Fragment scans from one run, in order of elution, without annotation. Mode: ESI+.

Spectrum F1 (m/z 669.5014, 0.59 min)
- > 70 %: 622.029
- 30–70 %: 602.016
- 10–30 %: 540.004 623.026
- ≤ 10 %: 361.012 455.987 519.999 541.004 582.002 601.909 603.029 624.040 640.980 641.496 659.971

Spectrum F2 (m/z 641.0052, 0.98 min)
- > 70 %: 602.024
- 10–30 %: 518.005 540.003 582.025 603.019
- ≤ 10 %: 289.945 333.944 394.968 455.988 477.987 499.988 502.080 538.036 601.867 617.968 619.951 637.983

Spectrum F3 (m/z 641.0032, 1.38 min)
- > 70 %: 602.022
- 10–30 %: 455.991 517.993 538.013 562.010 582.021 603.031
- ≤ 10 %: 248.974 268.989 269.944 440.995 476.006 477.982 482.953 501.970 518.033 519.005 540.004 541.855 583.024 599.953 637.971

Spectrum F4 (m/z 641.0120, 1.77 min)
- > 70 %: 602.023
- 10–30 %: 582.017 603.024
- ≤ 10 %: 321.214 339.204 455.985 518.004 562.003 601.945 637.979

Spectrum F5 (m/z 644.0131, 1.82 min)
- > 70 %: 602.024
- 30–70 %: 603.027 644.014
- 10–30 %: 518.008 538.013 582.020
- ≤ 10 %: 245.941 247.933 311.002 339.225 340.227 456.997 506.940 562.019 583.039 637.978 639.975

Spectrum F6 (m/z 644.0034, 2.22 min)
- > 70 %: 602.022
- 30–70 %: 644.012
- 10–30 %: 339.220 518.005 540.005 582.013 603.019
- ≤ 10 %: 393.970 435.979 477.978 542.029 562.024 637.977 639.961

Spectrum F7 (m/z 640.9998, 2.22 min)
- > 70 %: 602.023
- 30–70 %: 582.017
- 10–30 %: 337.196 518.007 540.008 603.018
- ≤ 10 %: 206.046 339.206 393.960 455.994 501.988 538.016 562.012 597.947 601.933 619.977 622.018 637.982

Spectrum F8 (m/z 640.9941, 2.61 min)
- > 70 %: 602.026
- 10–30 %: 582.010 603.030
- ≤ 10 %: 204.972 319.194 331.954 340.228 393.973 518.006 537.998 540.004 542.000 562.012 637.982

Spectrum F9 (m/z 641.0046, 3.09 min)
- > 70 %: 602.023
- 10–30 %: 582.012 603.037
- ≤ 10 %: 125.987 339.218 455.983 518.000 521.992 538.020 540.005 541.012 563.016 604.043 617.966 619.952 622.028 637.976

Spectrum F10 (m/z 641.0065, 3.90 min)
- > 70 %: 602.020
- 10–30 %: 518.002 582.018 603.018
- ≤ 10 %: 119.094 213.032 227.056 283.125 309.952 435.192 455.986 520.005 539.994 542.011 583.032 619.956

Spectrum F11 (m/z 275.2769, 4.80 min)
- > 70 %: 256.262
- 30–70 %: 275.277
- 10–30 %: 102.094 106.085 230.246 257.269
- ≤ 10 %: 88.034 88.067 88.078 212.237

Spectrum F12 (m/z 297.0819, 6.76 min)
- > 70 %: 267.000 283.029
- 30–70 %: 225.042 265.020 281.050
- 10–30 %: 207.034 226.042 227.020 248.994 249.987 266.021 267.996 269.000 282.054 284.029
- ≤ 10 %: 91.054 173.969 192.976 209.014 229.003 285.016

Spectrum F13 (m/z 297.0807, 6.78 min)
- > 70 %: 267.000 283.030
- 30–70 %: 225.042 265.019 281.052
- 10–30 %: 207.033 227.026 248.988 268.001 268.996 282.051 284.030 285.026
- ≤ 10 %: 190.998 226.046 229.002 247.012 249.987 266.023

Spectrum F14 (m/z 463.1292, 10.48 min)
- > 70 %: 225.044 299.061
- 30–70 %: 223.064
- 10–30 %: 207.030 224.063 226.040 281.050 285.009 300.061
- ≤ 10 %: 149.046 167.059 208.035 227.033 265.017 266.996 282.047 283.029 283.053 286.016 301.052 355.067

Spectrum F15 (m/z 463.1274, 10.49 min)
- > 70 %: 225.043 299.062
- 30–70 %: 223.064 281.052
- 10–30 %: 207.033 224.065 226.043 227.040 283.031 285.009 300.062 301.061
- ≤ 10 %: 149.045 167.054 208.033 266.996 282.048 355.070

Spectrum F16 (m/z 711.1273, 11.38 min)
- > 70 %: 711.133
- ≤ 10 %: 117.092 284.071 319.839 340.168 361.037 597.487 600.498 695.131 709.494

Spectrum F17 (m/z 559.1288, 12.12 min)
- > 70 %: 559.127
- ≤ 10 %: 186.981 223.065 225.054 227.041 281.064 285.010 287.006 355.066 356.067 357.068 359.260

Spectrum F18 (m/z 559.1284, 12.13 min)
- > 70 %: 559.131
- ≤ 10 %: 189.008 195.094 207.030 223.064 224.070 225.044 226.045 227.046 228.044 269.000 281.049 283.037 285.009 286.007 287.006 299.064 300.069 301.063 302.059 355.063 356.074 357.069 358.072 359.035 359.070 374.078 473.664

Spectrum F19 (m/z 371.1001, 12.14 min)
- > 70 %: 285.009
- 30–70 %: 266.999 268.980 299.063
- 10–30 %: 268.000 281.052 283.034 286.007 287.004
- ≤ 10 %: 149.044 167.053 225.042 269.984 280.977 284.035 288.005 300.060 301.066 303.019 355.067

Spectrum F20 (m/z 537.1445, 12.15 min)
- > 70 %: 223.064 225.042 285.009 355.072
- 30–70 %: 299.062 356.069
- 10–30 %: 207.032 224.062 226.044 266.997 268.000 281.049 286.010 287.009 300.061 301.061 357.069
- ≤ 10 %: 167.057 208.034 227.027 268.988 282.055 303.019 359.026 371.103 373.089

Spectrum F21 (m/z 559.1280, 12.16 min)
- > 70 %: 559.131
- ≤ 10 %: 207.036 223.063 224.065 225.056 226.044 227.042 228.040 266.996 268.996 281.046 283.053 284.041 285.010 286.014 287.005 299.067 300.060 301.058 302.059 303.056 355.068 356.072 357.066 358.060 359.061 361.028 373.103

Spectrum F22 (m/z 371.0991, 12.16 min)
- > 70 %: 285.009
- 30–70 %: 266.998 299.062
- 10–30 %: 268.979 281.054 283.030 286.010 300.059
- ≤ 10 %: 149.042 167.054 169.035 225.043 250.972 265.020 267.999 269.977 287.006 301.059 303.023 355.075

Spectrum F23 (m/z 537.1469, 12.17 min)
- > 70 %: 285.009 355.070
- 30–70 %: 223.063 225.043 266.999 299.061 356.070
- 10–30 %: 207.034 224.063 281.050 286.012 300.064 357.068
- ≤ 10 %: 149.048 167.055 226.045 227.033 268.000 268.983 282.054 283.036 287.010 301.063 303.019 359.024 371.100 372.099 373.074

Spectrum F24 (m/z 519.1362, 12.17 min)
- > 70 %: 299.063
- 30–70 %: 167.055 344.975
- 10–30 %: 147.065 149.046 225.044 239.090 281.054 283.031 300.064 301.055 326.966
- ≤ 10 %: 151.040 221.082 223.060 227.038 267.005 282.054 284.033 285.029 327.976 342.020 345.988 346.977 359.033 360.026 415.041 416.035

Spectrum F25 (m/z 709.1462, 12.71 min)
- > 70 %: 709.144
- 10–30 %: 357.064 575.519 597.480
- ≤ 10 %: 82.944 109.098 123.074 134.984 263.233 396.276 492.665 534.521 535.549 551.331 595.465 598.489

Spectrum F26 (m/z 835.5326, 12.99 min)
- > 70 %: 184.074 575.503
- 30–70 %: 576.506
- 10–30 %: 109.102 185.080 239.235 263.232 577.508
- ≤ 10 %: 79.046 93.071 95.084 123.114 133.106 135.116 267.071

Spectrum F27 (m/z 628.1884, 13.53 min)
- > 70 %: 355.069
- 30–70 %: 223.063 225.042 285.009 299.060 356.071 359.027
- 10–30 %: 224.069 266.997 281.052 297.080 357.066 371.104
- ≤ 10 %: 149.045 207.034 282.060 283.043 286.012 287.011 300.056 301.057 341.028 360.031 361.019 373.078 373.101 429.090 625.038

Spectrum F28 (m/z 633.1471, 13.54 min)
- > 70 %: 633.150
- ≤ 10 %: 167.060 209.029 223.062 224.063 225.058 227.043 267.997 268.997 281.045 283.042 285.010 286.008 287.010 297.080 299.059 300.064 301.062 302.054 303.057 355.071 356.070 357.070 358.069 359.021 360.019 361.027 362.032

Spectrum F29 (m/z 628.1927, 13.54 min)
- > 70 %: 355.069
- 30–70 %: 223.063 225.044 285.009 299.062 356.070
- 10–30 %: 224.064 266.998 281.051 300.064 357.067 359.028 371.101
- ≤ 10 %: 149.046 167.053 207.034 226.044 286.009 287.009 297.081 301.064 341.019 360.031 361.025 372.099 429.086 430.088

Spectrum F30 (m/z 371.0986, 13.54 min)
- > 70 %: 285.013
- 30–70 %: 267.000 268.979 299.059
- 10–30 %: 167.055 225.043 268.003 281.048 283.029 286.007 287.010 301.061 355.069
- ≤ 10 %: 109.104 133.013 149.046 169.018 223.068 250.970 266.031 282.057 284.032 300.061 303.019

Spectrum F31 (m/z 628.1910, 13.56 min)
- > 70 %: 355.070
- 30–70 %: 223.064 225.043 285.009 299.062 356.070
- 10–30 %: 266.999 281.052 286.010 300.061 357.069 359.028 371.101
- ≤ 10 %: 149.045 167.056 207.031 224.065 226.043 268.000 282.051 287.008 297.082 301.059 341.018 360.029 361.026 372.101 429.088

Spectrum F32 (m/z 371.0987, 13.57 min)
- > 70 %: 285.010
- 30–70 %: 266.997 268.978 299.062
- 10–30 %: 268.000 269.978 281.053 283.030 286.011 287.003
- ≤ 10 %: 149.044 169.034 225.042 250.968 265.024 270.977 284.033 300.060 301.059 303.022

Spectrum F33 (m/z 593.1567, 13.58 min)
- > 70 %: 285.011 355.071
- 30–70 %: 239.095 267.000 286.011 299.061
- 10–30 %: 149.046 167.054 221.083 225.042 268.991 281.052 287.006 300.060 356.067 357.063 418.997
- ≤ 10 %: 147.064 168.056 222.086 240.100 301.054 303.015 344.972 345.978 400.988 401.988 420.001

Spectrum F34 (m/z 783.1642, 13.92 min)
- > 70 %: 184.074
- 10–30 %: 783.164

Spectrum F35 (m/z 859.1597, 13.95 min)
- > 70 %: 859.168
- 10–30 %: 283.022
- ≤ 10 %: 184.077 224.077 266.277 301.036 331.169 351.166 355.073 357.059 359.036 423.335 602.527

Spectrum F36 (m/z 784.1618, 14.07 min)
- > 70 %: 184.073
- 10–30 %: 784.168

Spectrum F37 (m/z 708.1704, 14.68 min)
- > 70 %: 708.167
- 10–30 %: 207.069 223.063 495.265 551.334 575.499 595.468 597.486 607.395 663.445 664.475
- ≤ 10 %: 193.083 301.064 339.283 355.076 496.267 507.371 552.328 682.707 706.446

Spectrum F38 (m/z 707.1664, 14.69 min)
- > 70 %: 707.169
- 10–30 %: 355.070 357.063
- ≤ 10 %: 134.982 167.059 223.064 225.046 226.044 227.041 281.056 285.008 286.008 287.009 299.064 300.063 301.058 356.072 358.069 359.029 360.025 361.022 362.026 429.092 432.084 495.261 551.334 597.494 607.391

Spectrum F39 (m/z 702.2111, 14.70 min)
- > 70 %: 355.070
- 30–70 %: 223.063 285.009 299.061 359.028
- 10–30 %: 225.044 281.049 297.081 300.065 341.019 356.070 357.067 360.028 371.100 429.086
- ≤ 10 %: 149.044 167.055 224.065 267.001 286.007 287.008 301.055 342.018 361.020 373.085 430.084 431.086 445.122

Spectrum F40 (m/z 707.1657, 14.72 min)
- > 70 %: 707.168
- ≤ 10 %: 223.064 224.064 225.047 226.047 281.053 285.011 286.010 287.007 299.062 300.060 301.061 302.061 341.013 343.018 355.070 356.069 357.068 358.069 359.028 360.028 361.027 362.029 371.102 372.099 373.098 430.092 431.092

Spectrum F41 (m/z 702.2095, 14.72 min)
- > 70 %: 355.070
- 30–70 %: 223.064 285.009 299.062 356.070 359.028
- 10–30 %: 225.043 266.998 281.051 300.062 341.018 357.066 360.028 371.102 429.088
- ≤ 10 %: 149.045 167.055 207.033 224.064 226.043 286.010 287.009 297.084 301.060 361.025 372.103 373.085 430.089

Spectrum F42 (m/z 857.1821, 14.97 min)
- > 70 %: 857.188
- ≤ 10 %: 223.061 297.125 302.060 313.103 355.061 431.072

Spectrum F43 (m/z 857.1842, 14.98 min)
- > 70 %: 857.187
- ≤ 10 %: 223.067 225.056 267.001 283.015 284.811 299.063 300.060 309.125 355.072 357.067 371.101 427.202 430.100 433.086

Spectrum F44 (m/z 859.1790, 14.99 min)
- > 70 %: 857.185 859.181
- ≤ 10 %: 177.018 193.082 197.071 199.134 299.104 355.073 571.354 857.097

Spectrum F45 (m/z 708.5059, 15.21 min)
- > 70 %: 495.265 551.330 607.391
- 30–70 %: 439.205 552.332 608.395 663.455
- 10–30 %: 496.269 664.456
- ≤ 10 %: 497.258 553.341 599.500 609.390 665.452

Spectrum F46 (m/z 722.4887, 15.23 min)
- > 70 %: 685.435
- 30–70 %: 495.262 551.328
- 10–30 %: 496.269 552.333 607.392 608.393 663.452
- ≤ 10 %: 439.201 664.455

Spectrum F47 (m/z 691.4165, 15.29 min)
- > 70 %: 688.440
- 30–70 %: 689.446
- 10–30 %: 687.438
- ≤ 10 %: 169.045 208.164 686.435 687.381 688.371 691.407

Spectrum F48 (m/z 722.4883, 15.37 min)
- > 70 %: 685.435
- 30–70 %: 495.265 551.328 607.389
- 10–30 %: 439.201 496.267 552.331 608.394 663.453 664.455

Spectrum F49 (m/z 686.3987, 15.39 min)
- > 70 %: 685.435
- 30–70 %: 686.438

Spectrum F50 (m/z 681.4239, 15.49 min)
- > 70 %: 495.265 551.327
- 30–70 %: 552.333 607.389 663.452
- 10–30 %: 439.200 481.216 496.267 513.238 537.281 569.306 570.304 608.396 664.463
- ≤ 10 %: 440.200 482.218 497.272 514.247 535.302 538.281 553.323 592.361 607.306 609.390 625.359 626.371 665.467

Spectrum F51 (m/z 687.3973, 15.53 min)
- > 70 %: 685.435

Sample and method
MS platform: maXis
Study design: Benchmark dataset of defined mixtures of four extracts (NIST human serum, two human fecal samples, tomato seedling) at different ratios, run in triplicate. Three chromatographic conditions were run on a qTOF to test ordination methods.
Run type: blank
Project: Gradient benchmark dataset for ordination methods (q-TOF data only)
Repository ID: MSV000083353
